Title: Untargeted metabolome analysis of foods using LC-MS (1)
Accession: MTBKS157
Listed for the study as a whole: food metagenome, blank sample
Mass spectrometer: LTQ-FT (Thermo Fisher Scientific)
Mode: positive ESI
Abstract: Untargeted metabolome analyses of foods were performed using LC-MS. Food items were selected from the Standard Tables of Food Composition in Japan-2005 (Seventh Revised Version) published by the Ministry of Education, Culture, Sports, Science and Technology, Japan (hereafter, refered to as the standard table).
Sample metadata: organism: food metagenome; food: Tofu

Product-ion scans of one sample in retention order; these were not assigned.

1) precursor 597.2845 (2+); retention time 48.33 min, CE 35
dominant, >50%: 574.9304 1062.3774
major, 15-50%: 531.8310 574.2937 579.8712 583.2191 583.8671 1063.4718
minor, 4-15%: 509.1398 509.8395 514.2095 517.6575 522.7773 523.3839 566.0283 588.3752 916.3118 1013.3171 1017.1413 1044.4143 1045.3392
trace, <4%: 318.2881 518.3167 576.5331 876.2534 877.4290 917.4174 1046.2557

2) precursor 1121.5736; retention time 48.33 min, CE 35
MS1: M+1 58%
dominant, >50%: 970.1915 990.0764 1085.6028 1093.0505
major, 15-50%: 457.5301 511.9412 665.6262 750.0173 776.5015 777.2892 889.9725 1024.1304 1094.8673
minor, 4-15%: 492.9919 516.7990 551.7532 646.0140 678.2476 697.3051 778.2887 790.4773 835.2324 864.5991 878.9307 891.3932 991.2930 997.3857 1078.0164

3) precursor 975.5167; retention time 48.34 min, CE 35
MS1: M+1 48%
dominant, >50%: 922.9630
major, 15-50%: 615.4552 911.8355 915.9333 928.4970 929.8602 931.6010 932.2231 935.6155 936.4814 938.9479 942.5584 944.0790 950.0411 951.2404 957.2295 958.6783 961.0535 964.9759
minor, 4-15%: 439.2316 616.7613 633.0933 708.0717 885.9062 907.6821 954.9064 955.8190 963.5041

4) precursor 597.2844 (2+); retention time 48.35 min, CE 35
dominant, >50%: 574.7003 583.4588 1062.3856
major, 15-50%: 531.7360 575.3489 579.9499 588.3872 1063.3962
minor, 4-15%: 278.2212 318.3618 507.3604 509.0874 509.6908 514.5046 517.8665 522.7225 523.4396 532.3569 566.0472 876.2769 916.2401 1013.4248 1017.3840 1045.3212 1046.5312
trace, <4%: 917.4262 1014.3448 1044.4457

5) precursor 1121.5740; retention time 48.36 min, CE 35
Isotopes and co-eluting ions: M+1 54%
dominant, >50%: 990.0662
major, 15-50%: 890.0762
minor, 4-15%: 662.5626 765.6520 835.8358 878.1166 878.9517 932.1833 970.2953 991.1261 1041.3850 1042.7510 1090.8453 1093.8308
trace, <4%: 620.2424 839.0730 901.8591 1057.4639 1063.9563

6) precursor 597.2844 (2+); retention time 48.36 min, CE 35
dominant, >50%: 574.7114 575.4509 583.4745
major, 15-50%: 523.4659 531.9523 579.7816 588.3864 1062.3496 1063.3956
minor, 4-15%: 509.2571 509.9968 522.7543 565.8442 566.5346 580.5491 876.2787 916.2997 917.3689 1044.5347 1045.3760 1046.4019
trace, <4%: 517.6953 518.3389 584.4708 1013.4084 1014.4509 1017.2222 1018.2324

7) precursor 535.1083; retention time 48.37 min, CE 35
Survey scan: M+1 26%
dominant, >50%: 287.0775
minor, 4-15%: 517.1873
trace, <4%: 329.2639

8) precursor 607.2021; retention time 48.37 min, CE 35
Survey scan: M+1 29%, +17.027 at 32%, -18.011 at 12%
dominant, >50%: 432.9524 589.4458
major, 15-50%: 271.0842 325.3205 341.2859 445.1008 579.1076 588.5590
minor, 4-15%: 290.1674 328.9667 370.0772 391.4045 405.6943 406.3568 427.0747 444.3143 463.0036 478.2780 502.3769 505.3348 537.3723 547.1655 552.0508 558.2797 560.8638 573.2504 575.2342 580.7582

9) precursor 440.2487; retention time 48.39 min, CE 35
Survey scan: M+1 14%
dominant, >50%: 294.8708
major, 15-50%: 258.9044 276.9703
minor, 4-15%: 144.9053 162.8320 216.8265 240.9402 243.0116 273.1260 312.9736
trace, <4%: 126.9438 206.9881 223.1010 225.1762 237.1364 255.0656 307.8772 311.8640 369.0786 387.0807 405.1890 421.2951 422.4348 423.2746

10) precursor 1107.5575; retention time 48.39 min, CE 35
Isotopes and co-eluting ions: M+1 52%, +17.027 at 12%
dominant, >50%: 978.3362 982.7339 1089.4208
major, 15-50%: 504.6021 615.1157 920.7795 979.0619 1031.9237
minor, 4-15%: 465.1425 590.1807 959.6752 1009.6965 1019.0914 1063.1659

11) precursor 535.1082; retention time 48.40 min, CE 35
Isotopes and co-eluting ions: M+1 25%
dominant, >50%: 287.0921
minor, 4-15%: 517.1219
trace, <4%: 329.1242 499.1674

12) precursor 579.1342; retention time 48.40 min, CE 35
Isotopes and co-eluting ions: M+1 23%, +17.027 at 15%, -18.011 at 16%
dominant, >50%: 331.1613 548.2607 561.2905 562.3798
major, 15-50%: 177.1230 207.0013 373.1135 416.9979 433.2495 437.6661 486.4534 509.4349 543.4351 544.4500 557.9275
minor, 4-15%: 236.9838 245.2550 281.1707 332.2194 349.3032 363.1512 388.3217 401.2495 409.4574 440.9526 495.9023 535.5837 547.3389

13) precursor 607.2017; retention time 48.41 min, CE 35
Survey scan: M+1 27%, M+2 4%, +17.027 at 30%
dominant, >50%: 589.3704
major, 15-50%: 271.0887 325.0587 427.0819 432.8002 445.0219 529.3464 561.1091 575.5818 588.4763
minor, 4-15%: 270.1638 285.2164 313.0482 323.0487 355.0255 357.0944 367.2448 398.0338 431.1212 433.4237 461.0270 472.4471 491.3946 510.0533 539.0731 552.6467 562.9292 578.9267

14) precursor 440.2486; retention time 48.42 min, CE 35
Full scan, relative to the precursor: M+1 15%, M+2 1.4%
dominant, >50%: 294.8772
major, 15-50%: 258.9433
minor, 4-15%: 216.7545 222.9216 225.1423 240.8772 242.9844 255.1798 273.0429 276.9903 312.9632 404.7284 422.8646
trace, <4%: 126.9258 144.9153 199.0138 207.0297 237.0592 307.9551 312.1305 368.9995

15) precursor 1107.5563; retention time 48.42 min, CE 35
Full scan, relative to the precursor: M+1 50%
dominant, >50%: 664.4903 717.3427 1084.6963
major, 15-50%: 467.2253 880.5813 899.7062 916.6384 930.3464 967.8885 1089.1035

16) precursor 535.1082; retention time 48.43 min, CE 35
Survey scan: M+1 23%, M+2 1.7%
dominant, >50%: 287.0878
trace, <4%: 329.2669 517.2139

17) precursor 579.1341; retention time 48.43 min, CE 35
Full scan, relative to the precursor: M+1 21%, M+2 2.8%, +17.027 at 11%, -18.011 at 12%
dominant, >50%: 331.2448 514.8432 561.3827 562.0605
major, 15-50%: 207.2319 332.1658 436.9686 440.9250 477.3722 501.3430 527.0795 548.1727 550.9745 563.1545
minor, 4-15%: 178.0223 248.9271 269.9058 271.0733 302.1206 405.4685 412.1142 417.2314 448.9937 461.2711 479.1218 495.3344 538.5577 543.7010

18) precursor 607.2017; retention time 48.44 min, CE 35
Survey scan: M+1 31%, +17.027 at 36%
dominant, >50%: 271.1760 588.6581 589.4105
major, 15-50%: 254.9830 325.2400 341.1704 387.0565 444.2820 495.1210 507.1053 541.3784 545.3608 547.3423 561.0745 571.4807 575.5255
minor, 4-15%: 219.1070 303.9192 308.3663 328.1387 422.2766 430.2056 438.8206 444.9925 476.0312 521.2138 546.7214 579.0076

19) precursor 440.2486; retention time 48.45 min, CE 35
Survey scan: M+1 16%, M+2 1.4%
dominant, >50%: 294.8950
major, 15-50%: 258.9490
minor, 4-15%: 162.9115 216.8656 241.0732 243.0802 273.0806 276.8721 404.6932
trace, <4%: 126.8953 145.0011 189.0476 198.8824 207.2006 223.0035 225.1077 237.2641 255.1035 307.9857 312.8936 369.1685 422.1399 422.8696

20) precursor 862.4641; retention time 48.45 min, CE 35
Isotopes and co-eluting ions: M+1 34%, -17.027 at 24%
dominant, >50%: 706.0507 817.1915 853.3154
major, 15-50%: 650.5899 730.5765 784.5626 804.4547 818.4332 830.2496 844.3002
minor, 4-15%: 515.0781 573.4467

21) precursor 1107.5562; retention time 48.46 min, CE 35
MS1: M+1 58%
dominant, >50%: 1082.3429 1092.2852
major, 15-50%: 908.5717 1041.8164
minor, 4-15%: 899.5283

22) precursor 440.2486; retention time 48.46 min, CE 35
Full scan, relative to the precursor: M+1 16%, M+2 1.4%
dominant, >50%: 294.8653
major, 15-50%: 258.8511 296.0529
minor, 4-15%: 144.8978 162.8412 240.8525 242.9961 244.0340 259.9567 273.0381 276.7738 277.9077 312.8032 404.7601 422.7140 423.8357
trace, <4%: 163.9996 198.8754 207.1104 217.9784 222.9579 224.0434 226.0735 241.8981 255.2092 274.0741 291.2352 405.7807

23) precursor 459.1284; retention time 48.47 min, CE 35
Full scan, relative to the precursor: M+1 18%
dominant, >50%: 255.0697

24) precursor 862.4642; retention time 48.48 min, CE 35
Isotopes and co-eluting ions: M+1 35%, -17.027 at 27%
dominant, >50%: 836.7693
major, 15-50%: 638.3469 778.9595 807.4897
minor, 4-15%: 326.0062 498.5433 516.4305 683.2975 685.9081 729.7314 753.7631 831.6242
trace, <4%: 605.4606 723.7099

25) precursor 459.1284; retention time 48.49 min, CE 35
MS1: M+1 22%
dominant, >50%: 255.0618

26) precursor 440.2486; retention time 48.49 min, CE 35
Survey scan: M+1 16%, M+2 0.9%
dominant, >50%: 294.9005
major, 15-50%: 258.9439 295.8977
minor, 4-15%: 162.9284 217.0177 225.0704 240.9066 243.0342 260.0014 272.9832 276.7643 404.8708 422.2634 423.3195
trace, <4%: 144.9968 175.0332 207.1821 222.8684 226.1170 242.0006 244.1248 255.2339 274.1191 278.0392 312.2639 312.9734 369.0691 405.7260

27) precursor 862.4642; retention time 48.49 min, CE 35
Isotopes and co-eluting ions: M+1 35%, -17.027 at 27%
dominant, >50%: 841.6765
major, 15-50%: 752.8812 772.1141 799.5608
minor, 4-15%: 321.2287 537.6407 650.0536 674.4208 679.4437 685.4919 701.6950 714.5622 749.7470 829.4925 845.5330

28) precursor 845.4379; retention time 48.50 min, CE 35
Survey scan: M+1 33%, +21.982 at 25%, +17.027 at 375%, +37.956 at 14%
dominant, >50%: 503.4317 591.3372 757.5605 827.4271
major, 15-50%: 395.2900 417.1735 630.5295 822.2534 823.1705

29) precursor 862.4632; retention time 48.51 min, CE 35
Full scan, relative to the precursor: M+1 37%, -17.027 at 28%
dominant, >50%: 305.1381 816.3871 819.1457
major, 15-50%: 542.3738 664.3072 671.2203

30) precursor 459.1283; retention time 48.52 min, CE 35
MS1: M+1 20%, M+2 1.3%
dominant, >50%: 255.0821
